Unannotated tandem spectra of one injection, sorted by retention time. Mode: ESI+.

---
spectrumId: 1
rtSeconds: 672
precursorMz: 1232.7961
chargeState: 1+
ions:
  - [1214.2969, 100]
  - [1147.8572, 88]
  - [957.0450, 87]
  - [948.3148, 81]
  - [1205.4135, 75]
  - [1048.8536, 69]
  - [1144.8170, 67]
  - [1010.2839, 47]
  - [1191.6262, 45]
  - [274.2374, 44]

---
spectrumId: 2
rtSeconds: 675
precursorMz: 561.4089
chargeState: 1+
ions:
  - [392.4486, 100]
  - [532.6703, 50]
  - [533.6822, 25]
  - [503.5714, 10]
  - [543.5346, 10]
  - [449.5399, 8]
  - [544.5441, 5]
  - [393.3698, 5]
  - [475.5582, 4]
  - [529.6106, 3]

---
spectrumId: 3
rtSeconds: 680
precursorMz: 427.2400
ions:
  - [140.1067, 100]
  - [359.0756, 48]
  - [193.0490, 45]
  - [341.0650, 44]
  - [217.0854, 25]
  - [149.0229, 16]
  - [149.0595, 11]
  - [261.1109, 8]
  - [111.0440, 7]
  - [105.0333, 5]

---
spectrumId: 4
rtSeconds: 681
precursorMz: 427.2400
ions:
  - [409.4598, 100]
  - [341.2625, 69]
  - [410.5015, 35]
  - [269.3300, 35]
  - [140.1059, 26]
  - [408.4910, 18]
  - [367.4267, 18]
  - [381.2706, 17]
  - [193.2392, 12]
  - [382.4088, 12]

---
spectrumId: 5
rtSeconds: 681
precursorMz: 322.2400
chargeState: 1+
ions:
  - [304.3169, 100]
  - [305.3399, 35]
  - [303.3755, 14]
  - [238.2747, 13]
  - [243.9869, 10]
  - [224.2485, 9]
  - [210.2650, 9]
  - [265.3182, 8]
  - [137.1658, 8]
  - [231.2343, 6]

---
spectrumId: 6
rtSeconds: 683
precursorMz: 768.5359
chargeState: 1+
ions:
  - [768.5364, 100]
  - [184.1693, 25]
  - [467.3476, 18]
  - [385.2690, 17]
  - [102.0913, 14]
  - [668.4468, 7]
  - [302.1959, 5]
  - [585.3738, 4]
  - [166.1588, 2]
  - [123.1168, 1]

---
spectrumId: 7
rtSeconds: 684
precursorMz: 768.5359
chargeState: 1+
ions:
  - [467.5501, 100]
  - [385.4685, 33]
  - [668.7040, 29]
  - [585.5937, 18]
  - [302.3654, 6]
  - [468.4927, 4]
  - [750.7220, 3]
  - [485.4584, 2]
  - [628.7467, 1]
  - [710.7635, 1]

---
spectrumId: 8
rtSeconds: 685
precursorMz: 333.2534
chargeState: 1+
ions:
  - [315.3461, 100]
  - [211.2606, 14]
  - [291.2575, 8]
  - [316.3524, 8]
  - [149.0807, 8]
  - [297.3246, 7]
  - [273.3153, 6]
  - [123.1344, 5]
  - [250.3134, 4]
  - [255.3040, 4]

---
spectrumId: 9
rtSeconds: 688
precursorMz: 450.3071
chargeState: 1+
ions:
  - [392.3859, 100]
  - [405.4325, 30]
  - [362.4060, 23]
  - [432.4206, 21]
  - [404.4121, 20]
  - [393.2817, 10]
  - [433.3606, 10]
  - [394.2331, 9]
  - [391.4472, 6]
  - [418.4494, 6]

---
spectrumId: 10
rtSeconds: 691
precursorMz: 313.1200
ions:
  - [257.2143, 100]
  - [83.1199, 52]
  - [175.1282, 18]
  - [294.3669, 13]
  - [258.0093, 8]
  - [227.2209, 8]
  - [149.1164, 7]
  - [193.2257, 5]
  - [231.2644, 5]
  - [267.2756, 3]

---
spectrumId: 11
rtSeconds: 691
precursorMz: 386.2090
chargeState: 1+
ions:
  - [105.0697, 100]
  - [331.1298, 41]
  - [229.0981, 37]
  - [285.1607, 11]
  - [149.0591, 5]
  - [175.0145, 5]
  - [370.2085, 5]
  - [303.1812, 5]
  - [345.2490, 4]
  - [231.0799, 4]

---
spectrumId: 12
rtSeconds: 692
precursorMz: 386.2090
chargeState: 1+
ions:
  - [331.3072, 100]
  - [370.3006, 65]
  - [369.3877, 55]
  - [105.0661, 36]
  - [285.2409, 31]
  - [229.1865, 23]
  - [281.1445, 20]
  - [341.3495, 17]
  - [351.2421, 12]
  - [345.3497, 11]

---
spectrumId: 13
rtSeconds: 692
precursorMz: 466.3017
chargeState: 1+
ions:
  - [421.3973, 100]
  - [422.3780, 80]
  - [319.3261, 27]
  - [320.3093, 19]
  - [423.0692, 5]
  - [337.3352, 4]
  - [338.3544, 3]
  - [449.4632, 2]
  - [411.2005, 2]
  - [375.4255, 1]

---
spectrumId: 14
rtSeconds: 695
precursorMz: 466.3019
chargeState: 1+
ions:
  - [291.1936, 100]
  - [337.1862, 73]
  - [375.2507, 52]
  - [319.1758, 30]
  - [235.1184, 14]
  - [320.1837, 11]
  - [236.1261, 8]
  - [421.2429, 7]
  - [253.1297, 4]
  - [263.1130, 3]

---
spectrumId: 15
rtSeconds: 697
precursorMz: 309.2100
ions:
  - [253.1430, 100]
  - [221.1169, 92]
  - [115.0389, 31]
  - [193.1221, 9]
  - [119.0490, 9]
  - [277.1794, 7]
  - [165.0544, 7]
  - [197.0807, 5]
  - [203.1065, 5]
  - [251.2122, 5]

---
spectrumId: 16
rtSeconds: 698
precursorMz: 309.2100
ions:
  - [253.2339, 100]
  - [221.2148, 56]
  - [277.2827, 50]
  - [291.3611, 26]
  - [253.8860, 8]
  - [231.2704, 6]
  - [115.1221, 6]
  - [207.2149, 5]
  - [193.2082, 4]
  - [273.3220, 3]

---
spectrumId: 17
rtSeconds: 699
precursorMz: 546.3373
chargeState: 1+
ions:
  - [409.3055, 100]
  - [124.1119, 44]
  - [302.1959, 40]
  - [469.3268, 37]
  - [457.3268, 36]
  - [546.3378, 24]
  - [102.0913, 19]
  - [168.1380, 16]
  - [425.3001, 5]
  - [456.3186, 5]

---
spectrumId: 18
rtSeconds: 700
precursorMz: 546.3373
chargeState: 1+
ions:
  - [469.5101, 100]
  - [483.5313, 81]
  - [409.5035, 32]
  - [395.4521, 22]
  - [455.5336, 22]
  - [456.4939, 13]
  - [410.5033, 13]
  - [501.5115, 7]
  - [528.5660, 6]
  - [538.0775, 6]

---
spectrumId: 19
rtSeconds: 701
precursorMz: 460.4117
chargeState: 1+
ions:
  - [349.0678, 100]
  - [442.4781, 18]
  - [443.4822, 14]
  - [404.3976, 8]
  - [415.4294, 7]
  - [349.9312, 6]
  - [322.7669, 4]
  - [397.4400, 3]
  - [425.5050, 3]
  - [405.3560, 3]

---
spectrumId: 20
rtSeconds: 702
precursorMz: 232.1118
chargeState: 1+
ions:
  - [175.0358, 100]
  - [158.1880, 4]
  - [189.1600, 3]
  - [136.1430, 2]
  - [161.1870, 2]
  - [162.1268, 2]
  - [215.1471, 2]
  - [57.0839, 2]

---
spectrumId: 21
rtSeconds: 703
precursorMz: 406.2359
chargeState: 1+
ions:
  - [304.1649, 100]
  - [322.1752, 75]
  - [406.2317, 25]
  - [220.1074, 18]
  - [277.1542, 5]
  - [336.1913, 3]
  - [149.0596, 3]
  - [349.1872, 3]
  - [293.2058, 3]
  - [388.2201, 3]

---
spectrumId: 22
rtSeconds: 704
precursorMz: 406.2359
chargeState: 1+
ions:
  - [304.3215, 100]
  - [327.3018, 27]
  - [388.4086, 16]
  - [223.2431, 16]
  - [387.4537, 7]
  - [349.3228, 6]
  - [322.3319, 6]
  - [305.3216, 6]
  - [361.3148, 5]
  - [389.3365, 4]

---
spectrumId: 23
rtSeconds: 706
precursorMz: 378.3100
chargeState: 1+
ions:
  - [266.2495, 100]
  - [333.3684, 29]
  - [266.8921, 8]
  - [360.3606, 6]
  - [251.2203, 2]
  - [361.4162, 1]

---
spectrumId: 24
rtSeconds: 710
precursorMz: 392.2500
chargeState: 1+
ions:
  - [374.3654, 100]
  - [308.3409, 20]
  - [375.1269, 11]
  - [307.3150, 6]
  - [289.3336, 3]
  - [290.3035, 2]
  - [306.3596, 2]

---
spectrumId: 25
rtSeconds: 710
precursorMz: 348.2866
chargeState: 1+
ions:
  - [330.3415, 100]
  - [331.3790, 44]
  - [140.1541, 24]
  - [303.3244, 16]
  - [235.2946, 15]
  - [312.3616, 13]
  - [313.2889, 13]
  - [290.3193, 13]
  - [288.2122, 13]
  - [306.2837, 12]

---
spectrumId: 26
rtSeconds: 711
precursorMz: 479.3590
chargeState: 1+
ions:
  - [367.3597, 100]
  - [392.3761, 36]
  - [461.4424, 9]
  - [368.3313, 5]
  - [366.4465, 4]
  - [213.2614, 3]
  - [421.5053, 3]
  - [419.4717, 2]
  - [407.4866, 2]
  - [391.7309, 2]

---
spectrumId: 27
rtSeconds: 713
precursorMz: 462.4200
ions:
  - [444.5407, 100]
  - [406.4153, 99]
  - [405.2791, 81]
  - [209.2652, 79]
  - [353.3904, 52]
  - [445.6544, 33]
  - [426.4597, 20]
  - [324.2281, 18]
  - [351.6629, 18]
  - [427.4510, 16]

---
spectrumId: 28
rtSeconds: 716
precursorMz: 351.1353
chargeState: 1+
ions:
  - [333.3431, 100]
  - [138.1676, 28]
  - [293.3051, 12]
  - [229.2429, 11]
  - [305.3234, 10]
  - [315.2992, 9]
  - [334.4068, 8]
  - [139.1693, 8]
  - [295.2472, 7]
  - [332.3991, 7]

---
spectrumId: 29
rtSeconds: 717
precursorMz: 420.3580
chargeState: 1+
ions:
  - [88.1101, 100]
  - [402.4164, 44]
  - [333.3947, 20]
  - [403.4300, 12]
  - [281.3205, 8]
  - [334.3730, 8]
  - [357.4088, 6]
  - [362.4490, 6]
  - [390.3874, 6]
  - [375.4016, 6]

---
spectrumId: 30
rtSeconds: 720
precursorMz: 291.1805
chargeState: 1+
ions:
  - [235.1842, 100]
  - [273.3077, 60]
  - [179.1302, 28]
  - [169.1437, 18]
  - [221.2578, 15]
  - [245.2346, 14]
  - [263.2901, 13]
  - [149.1197, 8]
  - [274.0564, 8]
  - [217.2237, 5]

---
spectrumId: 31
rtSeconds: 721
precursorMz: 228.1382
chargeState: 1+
ions:
  - [211.2304, 100]
  - [193.2140, 35]
  - [186.2264, 22]
  - [184.1580, 21]
  - [167.1225, 21]
  - [185.0847, 18]
  - [135.1709, 16]
  - [111.1369, 14]
  - [171.2220, 7]
  - [181.0114, 5]

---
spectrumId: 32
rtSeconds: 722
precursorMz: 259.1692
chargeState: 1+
ions:
  - [217.2617, 100]
  - [241.2287, 93]
  - [149.1218, 92]
  - [203.1384, 80]
  - [185.1862, 40]
  - [231.2620, 36]
  - [137.1236, 34]
  - [201.2207, 34]
  - [189.2230, 30]
  - [199.2289, 22]

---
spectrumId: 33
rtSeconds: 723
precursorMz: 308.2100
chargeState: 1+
ions:
  - [207.2483, 100]
  - [290.3485, 77]
  - [252.2954, 23]
  - [248.1378, 19]
  - [187.1913, 15]
  - [188.1943, 14]
  - [226.1927, 14]
  - [238.1620, 13]
  - [163.1026, 13]
  - [280.3419, 11]

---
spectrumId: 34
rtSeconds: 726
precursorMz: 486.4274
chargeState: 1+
ions:
  - [374.4581, 100]
  - [468.4784, 30]
  - [469.4037, 21]
  - [441.4394, 20]
  - [423.5103, 16]
  - [431.2905, 11]
  - [428.4294, 9]
  - [140.1792, 9]
  - [451.3841, 8]
  - [373.4138, 7]

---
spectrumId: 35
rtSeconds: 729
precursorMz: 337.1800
ions:
  - [319.3658, 100]
  - [292.3590, 18]
  - [279.3202, 7]
  - [309.3654, 5]
  - [215.2625, 4]
  - [189.1987, 3]
  - [255.2520, 2]
  - [191.2416, 2]
  - [218.2265, 2]
  - [205.2563, 2]

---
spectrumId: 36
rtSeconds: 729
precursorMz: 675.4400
ions:
  - [667.1107, 100]
  - [658.5699, 49]
  - [227.2484, 17]
  - [657.7191, 9]
  - [563.5700, 5]
  - [562.5910, 4]
  - [659.2086, 3]
  - [617.5481, 3]
  - [623.0506, 3]
  - [645.1268, 3]

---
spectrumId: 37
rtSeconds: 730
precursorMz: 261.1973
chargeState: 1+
ions:
  - [243.2858, 100]
  - [149.1554, 35]
  - [205.2444, 19]
  - [233.2793, 12]
  - [191.2218, 8]
  - [139.0903, 8]
  - [177.1831, 8]
  - [201.2160, 6]
  - [244.2170, 4]
  - [163.1817, 4]

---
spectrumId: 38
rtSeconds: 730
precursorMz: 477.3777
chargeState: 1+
ions:
  - [477.3773, 100]
  - [365.2527, 92]
  - [323.2547, 47]
  - [211.1297, 46]
  - [102.1276, 14]
  - [140.1067, 10]
  - [305.2442, 8]
  - [405.3329, 4]
  - [98.0963, 4]
  - [193.1194, 4]

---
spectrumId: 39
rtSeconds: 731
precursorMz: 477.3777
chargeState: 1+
ions:
  - [365.3875, 100]
  - [323.3546, 22]
  - [459.4503, 18]
  - [390.4105, 9]
  - [460.3991, 9]
  - [432.3313, 6]
  - [364.3726, 6]
  - [401.1169, 5]
  - [211.1947, 5]
  - [445.5005, 4]

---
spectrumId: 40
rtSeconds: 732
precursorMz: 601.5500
ions:
  - [489.5796, 100]
  - [462.5609, 55]
  - [582.7324, 23]
  - [583.7226, 15]
  - [486.6722, 10]
  - [490.3956, 7]
  - [463.1759, 5]
  - [387.3636, 4]
  - [374.4226, 4]

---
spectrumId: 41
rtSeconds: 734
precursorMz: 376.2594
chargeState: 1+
ions:
  - [231.0129, 100]
  - [302.3493, 68]
  - [315.3857, 66]
  - [331.3755, 47]
  - [292.7688, 47]
  - [320.3547, 40]
  - [209.2291, 35]
  - [332.7130, 32]
  - [361.1234, 30]
  - [227.2091, 26]

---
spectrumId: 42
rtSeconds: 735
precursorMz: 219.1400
ions:
  - [201.2174, 100]
  - [149.1185, 35]
  - [177.2136, 27]
  - [163.1508, 25]
  - [135.1679, 18]
  - [145.1820, 10]
  - [159.0176, 9]
  - [202.1936, 8]
  - [121.1590, 5]
  - [178.1105, 4]

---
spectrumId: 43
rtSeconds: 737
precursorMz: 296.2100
ions:
  - [279.3230, 100]
  - [223.2454, 31]
  - [222.2623, 8]
  - [277.3260, 5]
  - [253.9611, 3]
  - [280.1379, 3]
  - [168.2062, 2]
  - [269.1098, 2]
  - [178.2254, 1]
  - [167.2007, 1]

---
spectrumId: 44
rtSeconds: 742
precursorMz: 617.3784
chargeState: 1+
ions:
  - [387.2553, 100]
  - [599.5961, 49]
  - [505.5286, 41]
  - [502.5448, 30]
  - [559.4186, 30]
  - [473.3468, 29]
  - [503.6125, 23]
  - [600.5833, 22]
  - [462.4805, 15]
  - [608.8326, 12]

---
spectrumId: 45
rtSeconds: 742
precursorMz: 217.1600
ions:
  - [161.2048, 100]
  - [189.1790, 82]
  - [135.1354, 79]
  - [157.1833, 24]
  - [173.2223, 22]
  - [159.1883, 22]
  - [200.0431, 21]
  - [158.0500, 20]
  - [149.1545, 19]
  - [176.2000, 18]

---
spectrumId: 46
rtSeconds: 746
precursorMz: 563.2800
ions:
  - [554.2586, 100]
  - [545.6547, 65]
  - [546.4635, 56]
  - [505.5018, 42]
  - [451.5168, 28]
  - [387.2632, 20]
  - [526.8310, 18]
  - [544.7649, 18]
  - [503.5078, 18]
  - [487.5572, 17]

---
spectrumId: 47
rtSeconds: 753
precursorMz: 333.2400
ions:
  - [315.3052, 100]
  - [273.3166, 29]
  - [255.2222, 10]
  - [316.2623, 6]
  - [245.2873, 6]
  - [277.2850, 6]
  - [211.2188, 5]
  - [287.2501, 5]
  - [149.0953, 4]
  - [275.3198, 4]

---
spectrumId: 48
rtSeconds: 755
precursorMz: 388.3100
ions:
  - [371.4365, 100]
  - [343.2785, 11]
  - [325.3683, 10]
  - [370.4462, 9]
  - [355.3920, 9]
  - [373.3963, 5]
  - [332.2783, 4]
  - [163.1069, 4]
  - [300.2939, 3]
  - [304.2801, 2]

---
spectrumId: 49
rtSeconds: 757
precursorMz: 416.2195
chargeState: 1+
ions:
  - [399.4089, 100]
  - [371.3984, 71]
  - [339.2819, 9]
  - [360.3782, 8]
  - [281.3385, 5]
  - [357.4385, 5]
  - [372.0396, 5]
  - [293.1307, 5]
  - [384.4511, 5]
  - [380.4420, 5]

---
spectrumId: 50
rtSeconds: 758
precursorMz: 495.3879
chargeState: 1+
ions:
  - [486.9950, 100]
  - [383.4134, 50]
  - [478.5519, 22]
  - [430.9338, 19]
  - [448.5273, 15]
  - [477.5346, 13]
  - [392.4726, 9]
  - [437.4679, 8]
  - [382.4416, 6]
  - [439.4291, 4]

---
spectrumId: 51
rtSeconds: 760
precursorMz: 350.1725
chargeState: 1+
ions:
  - [333.3632, 100]
  - [136.1112, 78]
  - [256.2761, 18]
  - [218.1809, 8]
  - [162.0229, 2]
  - [331.4058, 2]
  - [218.8406, 2]

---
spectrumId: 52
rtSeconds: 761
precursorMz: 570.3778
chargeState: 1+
ions:
  - [552.5662, 100]
  - [553.5851, 67]
  - [507.5364, 35]
  - [510.4778, 33]
  - [525.5206, 28]
  - [513.7036, 25]
  - [538.4595, 20]
  - [535.6058, 20]
  - [534.6360, 18]
  - [511.6529, 16]

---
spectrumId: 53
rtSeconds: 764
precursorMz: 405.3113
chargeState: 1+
ions:
  - [349.2572, 100]
  - [387.4456, 79]
  - [169.1709, 59]
  - [332.3619, 55]
  - [237.2626, 14]
  - [220.2787, 13]
  - [388.3510, 13]
  - [386.4777, 12]
  - [331.3966, 12]
  - [347.3947, 11]

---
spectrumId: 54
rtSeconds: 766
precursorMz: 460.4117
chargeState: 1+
ions:
  - [404.3762, 100]
  - [140.1770, 76]
  - [349.3405, 53]
  - [442.4518, 36]
  - [443.5169, 30]
  - [403.4602, 24]
  - [397.4426, 19]
  - [322.2831, 15]
  - [415.4200, 13]
  - [209.2294, 12]

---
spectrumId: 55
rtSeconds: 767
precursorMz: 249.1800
ions:
  - [135.0802, 100]
  - [175.1115, 74]
  - [151.0751, 64]
  - [193.1221, 47]
  - [149.0958, 43]
  - [179.1064, 37]
  - [109.1010, 33]
  - [231.1746, 33]
  - [178.0940, 30]
  - [147.0802, 22]

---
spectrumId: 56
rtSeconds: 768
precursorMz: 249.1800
ions:
  - [231.2200, 100]
  - [179.2048, 24]
  - [135.1673, 18]
  - [231.9444, 13]
  - [165.2088, 6]
  - [161.1339, 5]
  - [127.0710, 3]
  - [147.1308, 2]
  - [105.1401, 2]
  - [125.1470, 2]

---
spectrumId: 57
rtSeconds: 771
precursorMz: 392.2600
ions:
  - [307.1841, 100]
  - [308.1905, 100]
  - [374.2425, 39]
  - [306.1810, 36]
  - [290.1821, 6]
  - [289.1778, 3]
  - [364.2534, 3]
  - [309.1684, 3]
  - [106.9089, 2]
  - [341.2821, 2]

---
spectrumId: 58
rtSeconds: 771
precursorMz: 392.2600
ions:
  - [374.4103, 100]
  - [307.3354, 31]
  - [308.3562, 27]
  - [289.3338, 9]
  - [306.3487, 9]
  - [375.2188, 9]
  - [290.2877, 7]
  - [309.2726, 3]
  - [363.4152, 2]

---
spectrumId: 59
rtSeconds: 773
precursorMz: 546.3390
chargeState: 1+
ions:
  - [457.4491, 100]
  - [425.4319, 83]
  - [485.4382, 36]
  - [170.1668, 33]
  - [483.4961, 29]
  - [456.4785, 26]
  - [407.3931, 12]
  - [467.4122, 7]
  - [500.4898, 6]
  - [498.8076, 6]

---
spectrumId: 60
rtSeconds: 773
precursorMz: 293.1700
ions:
  - [275.2759, 100]
  - [109.1448, 66]
  - [149.1284, 39]
  - [233.2960, 19]
  - [221.2789, 17]
  - [265.2538, 12]
  - [257.2018, 11]
  - [235.2974, 10]
  - [257.8820, 9]
  - [276.2124, 9]

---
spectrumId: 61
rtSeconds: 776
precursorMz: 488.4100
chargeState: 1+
ions:
  - [488.4049, 100]
  - [140.1432, 22]
  - [376.2725, 11]
  - [334.2711, 4]
  - [222.1456, 3]
  - [460.4120, 2]
  - [375.2801, 1]
  - [300.2771, 1]
  - [348.2891, 1]
  - [141.1464, 1]

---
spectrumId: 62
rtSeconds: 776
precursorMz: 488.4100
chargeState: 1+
ions:
  - [376.4094, 100]
  - [375.4635, 17]
  - [140.1756, 12]
  - [471.3718, 10]
  - [470.4087, 8]
  - [374.4513, 7]
  - [443.4230, 7]
  - [349.4172, 7]
  - [300.3573, 6]
  - [431.7531, 3]

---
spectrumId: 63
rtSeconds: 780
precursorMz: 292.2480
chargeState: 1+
ions:
  - [131.1314, 100]
  - [113.0909, 41]
  - [170.2009, 24]
  - [264.0789, 18]
  - [83.1159, 9]
  - [170.8471, 7]
  - [131.9261, 5]
  - [273.7677, 5]
  - [95.1295, 4]
  - [232.1354, 4]

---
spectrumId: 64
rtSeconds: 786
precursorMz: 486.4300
ions:
  - [469.3299, 100]
  - [374.3992, 51]
  - [347.3977, 12]
  - [468.4689, 10]
  - [423.4605, 6]
  - [441.5430, 3]
  - [426.4488, 3]
  - [470.1994, 3]
  - [428.4244, 2]
  - [451.4559, 2]

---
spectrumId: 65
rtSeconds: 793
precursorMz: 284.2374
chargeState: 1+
ions:
  - [266.3118, 100]
  - [265.3053, 19]
  - [228.1958, 19]
  - [154.0714, 13]
  - [186.2099, 10]
  - [238.2223, 9]
  - [225.2857, 6]
  - [252.2596, 6]
  - [209.1891, 5]
  - [229.1646, 5]

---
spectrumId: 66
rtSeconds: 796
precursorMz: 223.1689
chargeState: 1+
ions:
  - [205.2130, 100]
  - [105.0567, 35]
  - [153.1220, 15]
  - [139.1277, 12]
  - [177.1740, 11]
  - [187.1871, 10]
  - [147.1497, 10]
  - [107.0878, 9]
  - [149.1102, 8]
  - [163.1531, 8]

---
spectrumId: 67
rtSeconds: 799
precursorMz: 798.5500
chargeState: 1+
ions:
  - [133.0856, 100]
  - [277.2157, 44]
  - [278.2189, 41]
  - [233.1895, 40]
  - [234.1928, 26]
  - [134.0890, 24]
  - [177.1117, 20]
  - [279.2220, 19]
  - [121.0645, 19]
  - [165.0906, 18]

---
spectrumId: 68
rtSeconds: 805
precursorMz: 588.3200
ions:
  - [571.2952, 100]
  - [135.0801, 35]
  - [136.0835, 19]
  - [326.1824, 14]
  - [286.1512, 14]
  - [327.1858, 12]
  - [285.1477, 9]
  - [287.1544, 8]
  - [325.1792, 8]
  - [133.0644, 5]

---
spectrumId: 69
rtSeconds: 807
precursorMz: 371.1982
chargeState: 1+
ions:
  - [315.1349, 100]
  - [195.0357, 43]
  - [175.0149, 10]
  - [116.9679, 9]
  - [231.0772, 9]
  - [271.1241, 7]
  - [259.0726, 6]
  - [149.0593, 5]
  - [191.1061, 4]
  - [310.9970, 3]

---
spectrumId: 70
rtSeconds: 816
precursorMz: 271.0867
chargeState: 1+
ions:
  - [252.2901, 100]
  - [225.2242, 96]
  - [229.2858, 65]
  - [211.2223, 48]
  - [243.2957, 47]
  - [213.2226, 41]
  - [197.1925, 36]
  - [187.2330, 29]
  - [149.1951, 26]
  - [192.2206, 23]

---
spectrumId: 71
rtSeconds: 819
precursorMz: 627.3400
ions:
  - [515.6153, 100]
  - [609.6096, 63]
  - [487.5282, 34]
  - [567.5654, 28]
  - [472.5615, 23]
  - [527.3964, 22]
  - [473.5563, 21]
  - [582.5840, 20]
  - [244.1635, 18]
  - [569.7407, 17]

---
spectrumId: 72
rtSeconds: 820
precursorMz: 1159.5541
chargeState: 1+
ions:
  - [591.6152, 100]
  - [1115.9211, 73]
  - [736.9617, 70]
  - [1099.9077, 56]
  - [345.1779, 51]
  - [802.6198, 45]
  - [1053.9675, 44]
  - [1141.9528, 44]
  - [811.5859, 36]
  - [1074.5623, 34]

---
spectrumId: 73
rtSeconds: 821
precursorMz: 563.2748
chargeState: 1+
ions:
  - [545.6133, 100]
  - [518.4333, 69]
  - [505.5457, 40]
  - [450.4899, 35]
  - [507.5777, 32]
  - [544.6724, 28]
  - [554.2546, 25]
  - [503.4006, 17]
  - [546.5122, 17]
  - [504.4827, 17]

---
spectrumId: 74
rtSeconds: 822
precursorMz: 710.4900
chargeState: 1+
ions:
  - [133.0857, 100]
  - [278.2196, 39]
  - [277.2160, 36]
  - [134.0891, 27]
  - [234.1928, 24]
  - [233.1902, 20]
  - [121.0645, 20]
  - [90.0631, 18]
  - [177.1120, 16]
  - [165.0909, 15]

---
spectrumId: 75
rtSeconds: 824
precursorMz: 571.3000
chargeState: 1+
ions:
  - [135.0802, 100]
  - [136.0836, 38]
  - [107.0491, 11]
  - [133.0644, 7]
  - [173.0959, 7]
  - [174.0993, 5]
  - [286.1518, 5]
  - [326.1819, 4]
  - [285.1483, 4]
  - [108.0524, 4]

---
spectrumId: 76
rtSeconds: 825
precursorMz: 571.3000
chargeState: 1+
ions:
  - [326.2639, 100]
  - [286.2125, 84]
  - [285.2061, 81]
  - [325.2701, 64]
  - [327.2872, 61]
  - [135.0634, 57]
  - [328.2593, 48]
  - [265.1988, 30]
  - [266.1639, 26]
  - [553.4996, 26]

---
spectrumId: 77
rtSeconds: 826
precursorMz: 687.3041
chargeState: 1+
ions:
  - [631.3820, 100]
  - [669.4721, 99]
  - [575.5646, 6]
  - [613.4796, 6]
  - [670.5005, 5]
  - [627.4717, 4]
  - [430.2101, 4]
  - [431.3043, 4]
  - [597.5356, 4]
  - [432.2551, 4]

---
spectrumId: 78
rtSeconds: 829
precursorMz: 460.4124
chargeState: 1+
ions:
  - [348.3775, 100]
  - [404.3274, 36]
  - [321.3494, 34]
  - [442.4926, 13]
  - [443.3984, 9]
  - [415.4272, 8]
  - [347.3930, 7]
  - [397.4150, 6]
  - [403.3368, 5]
  - [349.4075, 3]

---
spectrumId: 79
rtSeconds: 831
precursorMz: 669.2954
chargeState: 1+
ions:
  - [651.5272, 100]
  - [613.4303, 23]
  - [595.4064, 7]
  - [650.8771, 5]
  - [369.2904, 5]
  - [387.3302, 4]
  - [652.6108, 4]
  - [331.2948, 2]
  - [609.5133, 2]
  - [608.4432, 1]

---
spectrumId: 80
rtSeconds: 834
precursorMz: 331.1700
ions:
  - [313.3400, 100]
  - [295.2759, 70]
  - [303.3573, 16]
  - [211.1978, 15]
  - [275.2593, 11]
  - [285.0720, 9]
  - [314.3772, 9]
  - [210.1665, 9]
  - [117.1462, 8]
  - [149.1097, 8]

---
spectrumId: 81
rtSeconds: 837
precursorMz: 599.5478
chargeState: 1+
ions:
  - [486.6762, 100]
  - [488.3015, 55]
  - [140.1676, 40]
  - [374.4362, 16]
  - [581.6927, 13]
  - [543.4644, 8]
  - [541.5380, 8]
  - [385.4658, 6]
  - [489.4378, 6]
  - [459.4777, 5]

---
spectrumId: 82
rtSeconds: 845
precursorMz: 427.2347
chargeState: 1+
ions:
  - [409.4008, 100]
  - [269.3181, 63]
  - [381.3687, 56]
  - [159.1324, 40]
  - [408.4294, 30]
  - [410.4638, 30]
  - [382.4180, 24]
  - [315.3860, 23]
  - [349.2502, 19]
  - [395.4519, 13]

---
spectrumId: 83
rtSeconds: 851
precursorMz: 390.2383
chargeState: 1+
ions:
  - [306.3450, 100]
  - [307.3099, 23]
  - [362.4220, 6]
  - [223.2449, 4]
  - [372.3802, 2]

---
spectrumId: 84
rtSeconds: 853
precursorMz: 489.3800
ions:
  - [377.3608, 100]
  - [471.4328, 26]
  - [335.3809, 18]
  - [433.2945, 10]
  - [474.4121, 8]
  - [472.4031, 5]
  - [223.1245, 5]
  - [417.4968, 4]
  - [378.4654, 4]
  - [444.5224, 3]

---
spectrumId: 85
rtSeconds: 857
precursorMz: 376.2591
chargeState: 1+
ions:
  - [358.4325, 100]
  - [293.3428, 29]
  - [359.4118, 20]
  - [302.3710, 15]
  - [331.4023, 14]
  - [196.2169, 10]
  - [348.4129, 8]
  - [292.3430, 8]
  - [341.3733, 6]
  - [209.2026, 6]

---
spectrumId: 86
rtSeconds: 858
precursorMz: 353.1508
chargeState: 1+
ions:
  - [335.3695, 100]
  - [295.2794, 83]
  - [336.3400, 15]
  - [297.2241, 13]
  - [334.3812, 10]
  - [231.2719, 6]
  - [279.3001, 6]
  - [239.2895, 5]
  - [209.1414, 5]
  - [296.1214, 5]

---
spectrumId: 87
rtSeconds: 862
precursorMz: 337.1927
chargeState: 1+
ions:
  - [319.3499, 100]
  - [281.3149, 64]
  - [309.2879, 45]
  - [301.3249, 11]
  - [305.3212, 10]
  - [279.2101, 8]
  - [291.3582, 7]
  - [209.2624, 6]
  - [293.3536, 5]
  - [165.2054, 5]

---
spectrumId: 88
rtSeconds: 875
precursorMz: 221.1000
ions:
  - [203.2604, 100]
  - [193.1974, 66]
  - [164.2051, 25]
  - [151.1214, 20]
  - [175.2270, 15]
  - [133.0243, 10]
  - [204.1984, 8]
  - [149.0898, 8]
  - [161.2010, 7]
  - [117.0770, 6]

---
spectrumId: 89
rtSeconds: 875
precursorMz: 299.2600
ions:
  - [215.2669, 100]
  - [135.1382, 89]
  - [199.1945, 62]
  - [221.2152, 60]
  - [177.1395, 47]
  - [263.1192, 38]
  - [197.2504, 26]
  - [123.0184, 21]
  - [173.0097, 20]
  - [283.3155, 19]

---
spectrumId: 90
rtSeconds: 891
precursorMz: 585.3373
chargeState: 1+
ions:
  - [216.1228, 100]
  - [371.2171, 80]
  - [585.3378, 40]
  - [123.1167, 36]
  - [324.2166, 13]
  - [202.1071, 13]
  - [331.1856, 6]
  - [176.0916, 5]
  - [159.0650, 4]
  - [397.2326, 4]

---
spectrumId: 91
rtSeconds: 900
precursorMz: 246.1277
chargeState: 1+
ions:
  - [135.0775, 100]
  - [229.2486, 63]
  - [190.1402, 57]
  - [189.2282, 49]
  - [150.1584, 42]
  - [231.2764, 20]
  - [217.2236, 17]
  - [185.2237, 16]
  - [167.1559, 15]
  - [190.8152, 11]

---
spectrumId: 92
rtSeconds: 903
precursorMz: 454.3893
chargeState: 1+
ions:
  - [383.4515, 100]
  - [436.5351, 30]
  - [365.4399, 10]
  - [401.4085, 8]
  - [384.1690, 6]
  - [437.4496, 3]
  - [355.4228, 1]
  - [409.4050, 1]
  - [418.4692, 1]

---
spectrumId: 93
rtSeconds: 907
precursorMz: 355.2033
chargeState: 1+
ions:
  - [287.2300, 100]
  - [299.2736, 39]
  - [231.1742, 20]
  - [287.9078, 12]
  - [337.3972, 7]
  - [231.7800, 3]
  - [177.2077, 2]
  - [149.1138, 2]
  - [300.2043, 2]

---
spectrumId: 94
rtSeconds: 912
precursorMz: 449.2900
ions:
  - [393.2086, 100]
  - [431.4902, 12]
  - [337.1525, 5]
  - [391.4191, 4]
  - [432.4786, 2]
  - [336.3369, 2]
  - [394.3744, 2]
  - [430.3944, 1]
  - [389.3538, 1]
  - [403.4843, 1]

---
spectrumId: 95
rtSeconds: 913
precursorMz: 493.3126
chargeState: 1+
ions:
  - [364.4203, 100]
  - [475.4857, 78]
  - [375.2610, 54]
  - [365.3830, 26]
  - [415.3409, 22]
  - [476.4504, 20]
  - [474.5099, 17]
  - [433.4769, 12]
  - [380.4680, 11]
  - [435.4843, 11]

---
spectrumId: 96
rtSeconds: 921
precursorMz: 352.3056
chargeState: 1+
ions:
  - [335.3940, 100]
  - [334.4007, 18]
  - [296.2428, 2]
  - [336.2733, 2]
  - [307.3027, 1]
  - [230.2734, 1]

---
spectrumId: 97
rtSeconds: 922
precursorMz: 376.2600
ions:
  - [358.3629, 100]
  - [359.2759, 11]
  - [293.1781, 10]
  - [357.4414, 9]
  - [302.2661, 6]
  - [331.3922, 5]
  - [340.3758, 5]
  - [320.3045, 5]
  - [341.3275, 2]
  - [334.3399, 2]

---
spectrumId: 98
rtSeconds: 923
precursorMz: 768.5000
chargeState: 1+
ions:
  - [103.0389, 100]
  - [104.0422, 16]
  - [277.2159, 12]
  - [233.1894, 12]
  - [278.2192, 10]
  - [234.1929, 8]
  - [147.0648, 8]
  - [121.0645, 6]
  - [165.0909, 6]
  - [133.0856, 5]

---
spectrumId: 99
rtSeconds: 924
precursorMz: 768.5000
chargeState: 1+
ions:
  - [750.6400, 100]
  - [751.6619, 50]
  - [235.1494, 34]
  - [277.2675, 29]
  - [278.2679, 27]
  - [279.1992, 21]
  - [638.5262, 18]
  - [322.3011, 16]
  - [321.3149, 15]
  - [236.1241, 13]

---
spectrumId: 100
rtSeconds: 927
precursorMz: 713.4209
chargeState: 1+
ions:
  - [499.5213, 100]
  - [216.1765, 83]
  - [581.5970, 57]
  - [298.3323, 42]
  - [416.3813, 15]
  - [216.8773, 14]
  - [538.5281, 9]
  - [159.1392, 7]
  - [459.4516, 4]
  - [695.6045, 4]

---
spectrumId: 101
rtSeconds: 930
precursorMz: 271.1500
ions:
  - [121.0647, 100]
  - [165.0908, 44]
  - [133.0857, 21]
  - [271.1506, 8]
  - [209.1169, 7]
  - [93.0698, 7]
  - [147.0803, 7]
  - [177.1118, 2]
  - [183.1013, 2]
  - [91.0542, 2]

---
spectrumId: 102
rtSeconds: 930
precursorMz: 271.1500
ions:
  - [165.1895, 100]
  - [209.2433, 50]
  - [177.1584, 32]
  - [89.1108, 29]
  - [133.0954, 25]
  - [183.2135, 16]
  - [253.3093, 10]
  - [227.1678, 10]
  - [121.1260, 9]
  - [215.2434, 3]

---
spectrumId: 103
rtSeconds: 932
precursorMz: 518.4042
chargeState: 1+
ions:
  - [363.3833, 100]
  - [364.3885, 52]
  - [390.4263, 34]
  - [500.5004, 18]
  - [389.4004, 18]
  - [444.4577, 14]
  - [446.4431, 9]
  - [501.4669, 8]
  - [473.2580, 6]
  - [462.5267, 5]

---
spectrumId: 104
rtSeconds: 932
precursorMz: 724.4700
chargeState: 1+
ions:
  - [103.0388, 100]
  - [104.0421, 16]
  - [233.1894, 13]
  - [234.1927, 10]
  - [121.0645, 9]
  - [277.2156, 9]
  - [278.2189, 8]
  - [147.0800, 6]
  - [147.0649, 5]
  - [165.0905, 4]

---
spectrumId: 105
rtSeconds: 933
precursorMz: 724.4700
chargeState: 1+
ions:
  - [706.6393, 100]
  - [235.1739, 36]
  - [277.2921, 33]
  - [707.6117, 30]
  - [278.2769, 29]
  - [594.5144, 27]
  - [322.3270, 20]
  - [279.1967, 19]
  - [236.1502, 17]
  - [321.3267, 16]

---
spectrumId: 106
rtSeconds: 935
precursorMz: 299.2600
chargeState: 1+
ions:
  - [221.2733, 100]
  - [199.1627, 55]
  - [105.1123, 47]
  - [241.0370, 35]
  - [255.2659, 32]
  - [155.0614, 29]
  - [195.1889, 27]
  - [267.1856, 19]
  - [175.1574, 19]
  - [189.2404, 17]

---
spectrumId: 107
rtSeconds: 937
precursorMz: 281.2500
ions:
  - [207.2665, 100]
  - [221.2299, 79]
  - [264.3070, 78]
  - [111.1362, 63]
  - [145.1898, 61]
  - [161.2032, 60]
  - [224.2423, 58]
  - [137.1157, 57]
  - [193.2332, 51]
  - [197.2309, 40]

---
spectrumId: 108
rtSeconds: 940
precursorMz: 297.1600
ions:
  - [219.2087, 100]
  - [181.1821, 15]
  - [279.2982, 12]
  - [205.1883, 10]
  - [193.1555, 6]
  - [141.0905, 4]
  - [251.3026, 4]
  - [167.1532, 4]
  - [91.0962, 3]

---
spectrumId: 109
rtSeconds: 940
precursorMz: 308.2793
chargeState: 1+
ions:
  - [205.2634, 100]
  - [230.2362, 87]
  - [229.2773, 48]
  - [180.1216, 43]
  - [105.1134, 30]
  - [193.1773, 23]
  - [167.2103, 21]
  - [149.0731, 21]
  - [295.0128, 21]
  - [121.0687, 21]

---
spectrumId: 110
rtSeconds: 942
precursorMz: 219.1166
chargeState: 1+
ions:
  - [91.1206, 100]
  - [201.2376, 74]
  - [141.1068, 51]
  - [135.1691, 43]
  - [178.1425, 34]
  - [202.1577, 20]
  - [161.1967, 19]
  - [159.1444, 12]
  - [210.0915, 10]
  - [119.1294, 8]

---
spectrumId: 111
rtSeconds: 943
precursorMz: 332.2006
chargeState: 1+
ions:
  - [314.2918, 100]
  - [315.2486, 25]
  - [288.2876, 20]
  - [219.1970, 18]
  - [297.3153, 16]
  - [287.2840, 14]
  - [304.3793, 11]
  - [247.1547, 10]
  - [276.2831, 9]
  - [290.3207, 9]

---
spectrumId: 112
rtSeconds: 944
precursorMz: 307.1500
ions:
  - [289.3264, 100]
  - [229.1577, 48]
  - [123.1496, 26]
  - [249.1713, 18]
  - [137.0765, 15]
  - [165.1307, 15]
  - [215.1598, 13]
  - [223.2675, 12]
  - [247.2741, 11]
  - [251.2280, 11]

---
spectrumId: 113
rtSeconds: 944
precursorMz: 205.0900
ions:
  - [135.0802, 100]
  - [203.0853, 72]
  - [149.1324, 50]
  - [177.0907, 49]
  - [177.1273, 44]
  - [149.0597, 40]
  - [135.1163, 35]
  - [190.0771, 33]
  - [188.1646, 30]
  - [121.1009, 30]

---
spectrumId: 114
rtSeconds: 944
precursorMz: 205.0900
ions:
  - [149.1284, 100]
  - [187.1675, 64]
  - [135.1460, 58]
  - [202.2500, 17]
  - [177.2112, 16]
  - [201.0640, 15]
  - [135.8994, 14]
  - [199.1108, 12]
  - [203.2616, 12]
  - [109.1492, 11]

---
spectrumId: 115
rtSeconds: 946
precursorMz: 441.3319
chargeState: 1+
ions:
  - [423.3647, 100]
  - [385.3690, 25]
  - [396.4668, 23]
  - [424.4521, 20]
  - [321.3910, 15]
  - [383.4690, 12]
  - [409.4774, 11]
  - [283.2207, 6]
  - [340.4076, 5]
  - [225.2373, 5]

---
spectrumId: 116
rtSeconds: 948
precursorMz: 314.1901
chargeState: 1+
ions:
  - [297.3565, 100]
  - [219.2723, 20]
  - [295.7475, 10]
  - [149.1844, 6]
  - [194.2414, 4]
  - [150.1577, 4]
  - [279.2921, 4]
  - [191.0625, 4]
  - [106.0577, 3]
  - [208.2101, 2]

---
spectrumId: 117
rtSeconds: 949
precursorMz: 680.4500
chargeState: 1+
ions:
  - [103.0388, 100]
  - [104.0421, 15]
  - [278.2189, 14]
  - [277.2160, 12]
  - [578.3505, 9]
  - [233.1896, 9]
  - [234.1925, 8]
  - [147.0646, 8]
  - [577.3485, 7]
  - [121.0645, 7]

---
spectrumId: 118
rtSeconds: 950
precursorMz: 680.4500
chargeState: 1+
ions:
  - [662.6211, 100]
  - [663.6217, 45]
  - [550.4881, 42]
  - [235.2019, 42]
  - [278.3109, 38]
  - [277.3094, 31]
  - [577.5222, 26]
  - [322.3394, 26]
  - [279.2498, 24]
  - [236.2190, 18]

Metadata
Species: Homo sapiens
Acquired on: LTQ Orbitrap Velos
Preparation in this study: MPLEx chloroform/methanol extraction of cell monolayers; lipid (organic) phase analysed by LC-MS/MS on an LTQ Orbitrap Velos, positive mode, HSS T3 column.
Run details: time: 48 h; material: primary human airway epithelial cells; method: lipidomics LC-MS/MS positive mode, HSS T3 column, LTQ Orbitrap Velos; treatment: icMERS-CoV infection
Study: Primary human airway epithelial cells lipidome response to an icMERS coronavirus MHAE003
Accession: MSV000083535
